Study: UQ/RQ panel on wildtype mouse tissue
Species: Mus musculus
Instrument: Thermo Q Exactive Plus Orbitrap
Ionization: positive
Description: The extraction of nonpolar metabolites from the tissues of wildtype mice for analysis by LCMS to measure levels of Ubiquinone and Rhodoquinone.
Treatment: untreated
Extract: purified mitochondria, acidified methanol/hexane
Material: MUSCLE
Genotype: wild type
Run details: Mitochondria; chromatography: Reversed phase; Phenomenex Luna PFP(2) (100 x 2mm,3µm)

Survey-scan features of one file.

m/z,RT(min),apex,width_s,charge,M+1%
783.577,10.84,1.4e4,16,-,-
628.533,10.85,1.4e4,9,-,-
768.563,10.87,1.4e4,35,-,-
904.593,10.90,1.6e4,10,-,-
814.548,10.91,1.7e4,3,-,-
780.575,10.91,1.3e4,2,-,-
814.539,10.92,1.6e4,3,-,-
718.564,10.92,1.5e4,4,-,-
814.547,10.96,1.6e4,3,-,-
814.555,11.00,1.3e4,2,-,-
780.577,11.01,1.2e4,6,-,-
816.711,11.04,1.6e4,19,-,-
780.573,11.05,1.3e4,13,-,-
834.612,11.05,1.2e4,2,-,-
904.601,11.08,1.3e4,1,-,-
628.521,11.08,1.2e4,4,-,-
816.709,11.09,1.6e4,4,-,-
814.544,11.09,1.5e4,8,-,-
752.539,11.11,1.3e4,16,-,-
814.544,11.12,1.6e4,3,-,-
718.572,11.13,1.3e4,1,-,-
628.531,11.14,1.3e4,2,-,-
774.541,11.15,1.6e4,9,-,-
789.641,11.16,1.4e4,1,-,-
756.559,11.19,1.7e4,14,-,-
628.518,11.19,1.2e4,5,-,-
628.536,11.20,1.3e4,3,-,-
746.579,11.20,1.9e4,28,-,-
718.563,11.21,1.3e4,4,-,-
716.538,11.21,1.3e4,32,1,35
814.545,11.22,1.7e4,5,-,-
756.558,11.26,1.6e4,2,1,50
718.562,11.27,1.3e4,5,-,-
722.506,11.28,1.4e4,5,-,-
768.565,11.29,1.4e4,17,-,-
756.563,11.29,1.7e4,3,-,-
628.534,11.30,1.3e4,2,-,-
780.570,11.31,1.4e4,9,-,-
628.525,11.32,1.2e4,1,-,-
752.533,11.32,1.2e4,3,-,-
722.498,11.33,1.5e4,2,-,-
718.567,11.36,1.4e4,5,-,-
628.524,11.36,1.3e4,2,-,-
752.539,11.36,1.2e4,6,-,-
756.556,11.38,1.6e4,5,-,-
768.561,11.40,1.2e4,1,-,-
768.569,11.41,1.3e4,1,-,-
814.700,11.47,1.5e4,3,-,-
787.616,11.48,1.7e4,1,-,-
